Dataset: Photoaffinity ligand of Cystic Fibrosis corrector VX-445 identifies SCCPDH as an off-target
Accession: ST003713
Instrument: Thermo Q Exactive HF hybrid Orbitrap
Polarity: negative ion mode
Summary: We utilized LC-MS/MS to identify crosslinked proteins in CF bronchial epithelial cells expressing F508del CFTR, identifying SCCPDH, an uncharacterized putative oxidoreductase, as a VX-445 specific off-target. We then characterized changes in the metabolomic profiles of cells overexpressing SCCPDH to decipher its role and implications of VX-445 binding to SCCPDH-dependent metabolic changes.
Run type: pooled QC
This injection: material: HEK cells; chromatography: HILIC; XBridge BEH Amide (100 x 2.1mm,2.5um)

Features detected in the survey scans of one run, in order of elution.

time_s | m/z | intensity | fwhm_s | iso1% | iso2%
165 | 228.991 | 3.3e4 | 8 | - | -
165 | 214.993 | 3.3e4 | 17 | - | -
165 | 425.025 | 2.4e4 | 20 | - | -
165 | 499.021 | 2.4e4 | 16 | - | -
165 | 293.005 | 2.4e4 | 14 | - | -
166 | 178.815 | 1.0e5 | 15 | - | -
166 | 176.817 | 7.2e4 | 10 | - | -
166 | 180.812 | 5.9e4 | 14 | - | -
166 | 447.009 | 3.3e4 | 21 | - | -
166 | 365.005 | 3.3e4 | 63 | - | -
166 | 444.995 | 2.6e4 | 12 | - | -
166 | 234.983 | 2.5e4 | 7 | - | -
166 | 222.983 | 2.4e4 | 12 | - | -
167 | 863.567 | 1.7e5 | 13 | 48 | -
167 | 242.064 | 5.0e4 | 6 | - | -
167 | 266.990 | 2.9e4 | 10 | - | -
167 | 379.021 | 2.8e4 | 14 | - | -
167 | 835.536 | 1.7e5 | 12 | - | -
167 | 299.015 | 3.4e4 | 14 | - | -
167 | 265.011 | 2.7e4 | 17 | - | -
167 | 188.997 | 4.6e4 | 37 | - | -
167 | 513.019 | 3.6e4 | 17 | - | -
167 | 344.996 | 3.2e4 | 12 | - | -
167 | 459.010 | 2.7e4 | 19 | - | -
168 | 471.009 | 3.5e4 | 17 | - | -
168 | 267.009 | 3.0e4 | 19 | - | -
168 | 575.016 | 3.0e4 | 6 | - | -
168 | 256.986 | 2.7e4 | 16 | - | -
168 | 89.021 | 1.5e5 | 3 | - | -
168 | 425.006 | 2.6e4 | 20 | - | -
169 | 363.028 | 2.5e4 | 17 | - | -
169 | 354.984 | 2.7e4 | 15 | - | -
169 | 337.009 | 6.6e4 | 21 | - | -
170 | 381.019 | 4.2e4 | 24 | - | -
170 | 527.016 | 2.5e4 | 14 | - | -
170 | 217.012 | 2.5e4 | 9 | - | -
170 | 132.867 | 1.7e5 | 4 | - | -
170 | 188.061 | 1.5e5 | 10 | 8 | -
170 | 106.041 | 8.5e4 | 1 | - | -
170 | 140.985 | 4.9e4 | 13 | - | -
170 | 837.544 | 2.8e4 | 11 | - | -
170 | 264.991 | 3.0e4 | 98 | - | -
170 | 186.922 | 2.8e4 | 12 | - | -
171 | 228.966 | 9.6e4 | 18 | - | -
171 | 205.009 | 2.8e4 | 19 | - | -
172 | 106.041 | 2.0e5 | 1 | - | -
172 | 282.953 | 3.4e4 | 11 | - | -
172 | 141.867 | 3.3e4 | 15 | - | -
173 | 189.858 | 5.2e4 | 20 | - | -
173 | 224.079 | 2.7e4 | 11 | - | -
173 | 244.968 | 2.6e4 | 3 | - | -
173 | 83.025 | 2.5e4 | 5 | - | -
174 | 132.867 | 2.1e5 | 4 | - | -
174 | 164.835 | 8.1e4 | 21 | - | -
174 | 106.040 | 2.0e5 | 1 | - | -
174 | 187.860 | 7.8e4 | 22 | - | -
175 | 116.928 | 8.6e4 | 101 | - | -
175 | 135.050 | 3.2e4 | 14 | - | -
176 | 499.003 | 2.5e4 | 18 | - | -
177 | 106.041 | 9.8e4 | 1 | - | -
177 | 313.052 | 3.7e4 | 34 | - | -
178 | 162.022 | 6.2e4 | 6 | - | -
178 | 155.046 | 5.1e4 | 5 | - | -
178 | 189.033 | 1.9e5 | 5 | 10 | -
178 | 106.040 | 5.6e4 | 1 | - | -
178 | 301.048 | 3.3e4 | 6 | - | -
181 | 265.083 | 1.1e5 | 5 | - | -
181 | 106.041 | 1.4e5 | 1 | - | -
182 | 178.920 | 6.7e4 | 32 | - | -
182 | 160.061 | 1.6e5 | 6 | 8 | -
183 | 174.001 | 4.7e4 | 25 | - | -
183 | 106.041 | 7.5e4 | 2 | - | -
184 | 132.867 | 1.9e5 | 11 | - | -
184 | 135.030 | 8.6e4 | 13 | - | -
185 | 192.033 | 3.1e4 | 6 | - | -
186 | 269.025 | 2.4e4 | 24 | - | -
186 | 334.098 | 3.5e4 | 12 | - | -
187 | 147.029 | 2.6e4 | 5 | - | -
187 | 281.036 | 6.1e4 | 14 | - | -
188 | 279.039 | 1.8e5 | 14 | - | -
188 | 306.058 | 9.6e4 | 15 | - | -
188 | 146.982 | 4.1e4 | 25 | - | -
190 | 289.068 | 5.7e4 | 13 | - | -
191 | 162.041 | 5.8e4 | 12 | - | -
191 | 243.062 | 2.0e5 | 13 | - | -
192 | 106.041 | 9.9e4 | 1 | - | -
193 | 357.055 | 5.3e4 | 15 | - | -
193 | 357.125 | 4.5e4 | 11 | - | -
193 | 112.051 | 2.5e4 | 15 | - | -
193 | 302.066 | 1.8e5 | 17 | - | -
195 | 106.041 | 6.9e4 | 2 | - | -
196 | 175.024 | 4.0e4 | 6 | - | -
197 | 134.046 | 2.0e5 | 2 | - | -
197 | 331.078 | 1.0e5 | 6 | 18 | -
197 | 266.090 | 3.1e4 | 14 | - | -
197 | 267.010 | 2.5e4 | 18 | - | -
197 | 199.022 | 1.3e5 | 16 | - | -
197 | 230.960 | 3.8e4 | 12 | - | -
198 | 329.085 | 6.6e4 | 17 | - | -
198 | 304.063 | 6.0e4 | 17 | - | -
